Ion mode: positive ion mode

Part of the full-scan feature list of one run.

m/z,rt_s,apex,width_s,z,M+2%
102.511,1069,7.8e1,2,-,-
422.811,1069,4.8e1,4,-,-
243.892,1070,1.4e2,3,-,-
245.884,1070,5.2e1,4,-,-
165.990,1070,7.6e1,3,-,-
201.013,1071,1.2e2,15,-,-
282.917,1071,1.2e2,6,1,-
239.897,1071,6.1e1,4,-,-
213.898,1072,8.7e1,5,-,-
358.815,1072,4.9e1,5,-,-
241.889,1073,4.6e2,6,1,-
274.867,1073,6.1e1,4,-,-
131.937,1073,1.3e2,4,-,-
254.922,1073,6.7e1,5,-,-
133.933,1073,5.7e1,3,-,-
174.960,1073,5.6e1,4,-,-
128.956,1075,1.6e2,18,-,-
259.898,1075,4.8e1,3,-,-
169.985,1076,5.8e1,12,-,-
154.997,1076,2.3e2,16,-,-
110.021,1076,2.3e2,17,-,-
158.966,1077,3.0e2,20,-,-
182.989,1077,2.8e2,13,1,-
185.993,1077,5.2e1,6,-,-
171.999,1077,4.9e1,17,-,-
130.971,1077,2.0e2,20,1,-
139.971,1077,1.0e2,10,-,-
408.797,1078,1.0e2,5,-,-
147.973,1078,7.5e1,11,-,-
111.980,1078,1.1e2,17,-,-
408.791,1078,7.4e1,6,-,-
453.787,1078,7.0e1,10,-,-
141.959,1079,7.6e2,45,-,-
159.974,1080,7.9e1,9,-,-
287.897,1081,1.4e2,15,1,-
114.971,1081,7.8e1,22,-,-
113.964,1082,6.2e2,30,-,-
186.963,1082,8.1e1,13,-,-
139.967,1082,7.6e1,4,-,-
258.892,1083,1.8e2,22,-,-
185.990,1083,4.7e1,21,-,-
142.967,1084,8.8e1,30,-,-
159.974,1085,7.4e1,7,-,-
246.869,1086,1.9e2,19,-,-
363.798,1086,6.6e1,9,-,-
408.794,1087,7.0e1,8,-,-
155.001,1088,1.4e2,10,-,-
143.966,1091,5.0e1,37,-,-
111.977,1091,4.7e1,5,-,-
182.986,1093,8.5e1,2,-,-
182.989,1096,7.5e1,4,-,-
246.869,1103,5.2e1,6,-,-
142.970,1110,5.8e1,5,-,-
128.955,1111,5.0e1,22,-,-
139.970,1114,4.7e1,9,-,-
158.967,1117,6.2e1,17,-,-
158.966,1140,4.8e1,7,-,-
113.968,1140,7.4e1,21,-,-
118.948,1143,5.6e1,28,-,-
113.971,1157,5.2e1,9,-,-
